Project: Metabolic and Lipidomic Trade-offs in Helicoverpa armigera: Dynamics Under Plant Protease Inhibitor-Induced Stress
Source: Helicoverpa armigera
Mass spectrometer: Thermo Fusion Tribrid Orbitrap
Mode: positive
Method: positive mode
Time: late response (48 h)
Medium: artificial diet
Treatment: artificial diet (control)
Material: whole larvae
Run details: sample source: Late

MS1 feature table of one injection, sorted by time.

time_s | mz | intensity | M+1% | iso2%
864 | 949.785 | 2.3e5 | - | -
864 | 927.788 | 1.4e5 | - | -
864 | 600.507 | 1.4e5 | - | -
864 | 971.841 | 9.9e4 | - | -
864 | 938.791 | 9.8e4 | - | -
866 | 932.828 | 8.2e5 | 77 | -
866 | 917.701 | 6.8e5 | 74 | -
866 | 934.844 | 6.3e5 | 68 | 26
866 | 811.679 | 5.2e5 | - | -
866 | 1128.315 | 4.7e5 | 55 | -
866 | 922.785 | 3.6e5 | - | -
866 | 951.799 | 2.3e5 | - | -
866 | 857.722 | 2.3e5 | - | -
866 | 854.456 | 1.8e5 | - | -
866 | 570.457 | 1.6e5 | - | -
866 | 445.288 | 1.4e5 | - | -
866 | 1136.711 | 1.2e5 | - | -
866 | 411.362 | 1.0e5 | - | -
868 | 910.786 | 3.4e5 | 75 | -
868 | 950.867 | 2.3e5 | - | -
868 | 830.664 | 1.5e5 | - | -
870 | 948.858 | 8.4e5 | - | -
870 | 837.694 | 7.9e5 | - | -
870 | 728.659 | 6.4e5 | - | -
870 | 974.874 | 4.8e5 | - | -
870 | 839.702 | 1.8e5 | - | -
875 | 865.175 | 9.1e5 | - | -
875 | 872.692 | 8.8e5 | - | -
875 | 880.467 | 8.0e5 | - | -
875 | 846.802 | 7.2e5 | - | -
875 | 960.802 | 7.0e5 | - | -
875 | 934.785 | 6.1e5 | 64 | -
875 | 211.687 | 3.3e5 | - | -
877 | 855.745 | 8.9e5 | - | -
877 | 218.194 | 8.6e5 | - | -
877 | 224.698 | 7.4e5 | - | -
877 | 890.848 | 6.7e5 | - | -
877 | 881.757 | 5.5e5 | - | -
877 | 218.445 | 5.2e5 | - | -
877 | 866.164 | 4.5e5 | - | -
877 | 224.949 | 4.5e5 | - | -
877 | 203.085 | 3.8e5 | - | -
878 | 218.442 | 8.7e5 | - | -
878 | 202.078 | 6.8e5 | - | -
878 | 224.945 | 6.7e5 | - | -
878 | 988.890 | 4.9e5 | - | -
878 | 573.487 | 2.7e5 | - | -
880 | 924.801 | 8.8e5 | - | -
880 | 873.694 | 5.5e5 | - | -
880 | 962.874 | 4.7e5 | - | -
880 | 972.859 | 3.7e5 | 91 | -
880 | 961.804 | 3.2e5 | - | -
882 | 782.723 | 8.6e5 | - | -
884 | 945.712 | 5.4e5 | - | -
887 | 949.862 | 6.7e5 | - | -
890 | 936.802 | 8.4e5 | - | -
892 | 225.450 | 5.8e5 | - | -
892 | 212.191 | 4.2e5 | - | -
892 | 225.453 | 4.1e5 | - | -
894 | 225.199 | 8.9e5 | - | -
894 | 218.949 | 7.1e5 | - | -
894 | 212.194 | 3.9e5 | - | -
894 | 212.442 | 2.9e5 | - | -
896 | 225.202 | 4.4e5 | - | -
897 | 937.804 | 5.9e5 | - | -
897 | 974.877 | 4.2e5 | - | -
906 | 938.818 | 8.7e5 | 53 | -
906 | 551.504 | 5.2e5 | - | -
907 | 219.453 | 6.7e5 | - | -
907 | 212.698 | 3.4e5 | - | -
909 | 877.870 | 9.2e5 | - | -
909 | 869.155 | 8.1e5 | - | -
909 | 877.726 | 7.6e5 | - | -
909 | 885.566 | 5.6e5 | - | -
909 | 212.695 | 4.4e5 | - | -
911 | 884.549 | 7.4e5 | - | -
911 | 870.144 | 5.3e5 | - | -
911 | 225.957 | 2.5e5 | - | -
913 | 225.703 | 4.5e5 | - | -
913 | 219.701 | 3.6e5 | - | -
913 | 225.954 | 3.2e5 | - | -
913 | 212.946 | 3.2e5 | - | -
914 | 1014.884 | 7.3e5 | - | -
917 | 949.747 | 8.6e5 | - | -
921 | 878.743 | 6.0e5 | 73 | -
922 | 226.458 | 2.1e5 | - | -
924 | 219.706 | 4.6e5 | - | -
924 | 966.850 | 2.0e5 | - | -
926 | 878.882 | 7.9e5 | - | -
926 | 605.551 | 7.2e5 | 47 | -
926 | 219.703 | 6.6e5 | 18 | -
926 | 940.833 | 5.2e5 | 63 | -
926 | 579.536 | 3.6e5 | - | -
926 | 219.953 | 3.6e5 | - | -
926 | 876.725 | 3.6e5 | - | -
926 | 219.957 | 2.7e5 | - | -
926 | 904.750 | 2.6e5 | - | -
926 | 226.210 | 2.3e5 | - | -
928 | 886.824 | 6.8e5 | 64 | -
928 | 904.765 | 5.0e5 | - | -
928 | 226.207 | 3.6e5 | - | -
928 | 886.593 | 3.5e5 | - | -
928 | 909.848 | 3.5e5 | - | -
928 | 871.145 | 3.4e5 | - | -
928 | 1060.986 | 3.1e5 | - | -
928 | 912.956 | 1.9e5 | - | -
929 | 1087.002 | 3.6e5 | 89 | -
929 | 886.785 | 3.3e5 | - | -
929 | 899.791 | 2.7e5 | - | -
929 | 860.807 | 1.9e5 | - | -
929 | 950.748 | 1.9e5 | - | -
929 | 954.851 | 1.8e5 | - | -
929 | 226.461 | 1.5e5 | - | -
931 | 935.804 | 5.0e5 | 70 | -
931 | 857.758 | 2.2e5 | - | -
933 | 1005.927 | 1.5e5 | - | -
935 | 951.759 | 4.5e5 | 63 | -
935 | 897.789 | 4.2e5 | - | -
935 | 923.806 | 4.1e5 | 67 | -
935 | 977.777 | 3.3e5 | - | -
935 | 844.681 | 2.8e5 | 69 | -
935 | 1016.896 | 2.1e5 | - | -
935 | 897.731 | 1.7e5 | - | -
935 | 816.649 | 1.4e5 | - | -
935 | 904.749 | 1.4e5 | - | -
935 | 941.732 | 1.1e5 | - | -
935 | 468.390 | 9.7e4 | - | -
935 | 982.883 | 8.9e4 | - | -
935 | 512.416 | 8.5e4 | - | -
936 | 888.839 | 7.7e5 | 75 | -
936 | 970.881 | 7.1e5 | 84 | -
936 | 867.823 | 5.0e5 | - | -
936 | 1181.042 | 1.6e5 | - | -
936 | 1101.017 | 1.5e5 | 67 | -
936 | 895.773 | 1.5e5 | - | -
936 | 1014.882 | 1.1e5 | - | -
936 | 943.848 | 1.1e5 | - | -
936 | 1076.006 | 1.0e5 | - | -
936 | 961.822 | 9.9e4 | - | -
938 | 870.696 | 7.3e5 | 68 | -
938 | 862.825 | 2.9e5 | 54 | -
938 | 1155.028 | 2.1e5 | 100 | -
938 | 880.773 | 1.4e5 | - | -
940 | 1129.011 | 1.5e5 | 85 | -
940 | 883.841 | 1.4e5 | - | -
940 | 226.710 | 1.0e5 | - | -
940 | 1044.928 | 9.5e4 | 80 | -
940 | 1047.780 | 9.4e4 | - | -
940 | 933.796 | 8.1e4 | - | -
940 | 394.353 | 7.3e4 | - | -
942 | 1010.913 | 6.4e5 | 67 | -
942 | 906.901 | 3.5e5 | - | -
942 | 979.790 | 1.9e5 | 61 | -
942 | 1005.808 | 1.3e5 | - | -
942 | 1115.033 | 1.1e5 | 61 | -
942 | 233.215 | 7.0e4 | - | -
944 | 1089.017 | 4.0e5 | 64 | 29
944 | 906.891 | 2.6e5 | - | -
944 | 932.809 | 1.3e5 | - | -
944 | 906.916 | 1.0e5 | - | -
944 | 1093.972 | 9.8e4 | - | -
944 | 570.458 | 9.4e4 | - | -
944 | 969.868 | 9.4e4 | - | -
944 | 1070.945 | 5.8e4 | - | -
944 | 463.379 | 5.7e4 | - | -
944 | 233.466 | 5.2e4 | - | -
944 | 233.218 | 5.0e4 | - | -
947 | 899.750 | 1.6e5 | - | -
947 | 900.753 | 1.5e5 | - | -
947 | 428.385 | 1.4e5 | 27 | -
947 | 990.856 | 1.1e5 | - | -
947 | 969.764 | 9.6e4 | - | -
947 | 802.669 | 6.4e4 | - | -
947 | 887.793 | 5.4e4 | - | -
947 | 1006.811 | 5.2e4 | - | -
947 | 949.821 | 5.0e4 | - | -
947 | 833.816 | 4.3e4 | - | -
947 | 817.653 | 4.1e4 | - | -
947 | 540.536 | 3.9e4 | - | -
949 | 963.836 | 8.5e5 | 68 | -
949 | 914.854 | 2.1e5 | 57 | -
949 | 927.780 | 2.1e5 | 68 | 31
949 | 384.347 | 2.0e5 | - | -
949 | 925.764 | 1.5e5 | - | -
949 | 828.685 | 8.4e4 | - | -
949 | 858.696 | 4.9e4 | - | -
949 | 295.263 | 3.8e4 | - | -
951 | 846.756 | 1.2e5 | 54 | -
951 | 526.432 | 1.1e5 | - | -
951 | 682.488 | 6.2e4 | - | -
951 | 858.829 | 5.3e4 | - | -
951 | 279.093 | 4.2e4 | - | -
951 | 967.811 | 4.1e4 | - | -
951 | 265.180 | 4.1e4 | - | -
951 | 740.465 | 3.7e4 | - | -
951 | 941.795 | 3.7e4 | - | -
953 | 925.821 | 5.9e5 | 65 | 18
953 | 898.788 | 4.9e5 | - | -
953 | 951.836 | 4.1e5 | 68 | -
953 | 977.852 | 2.7e5 | 62 | -
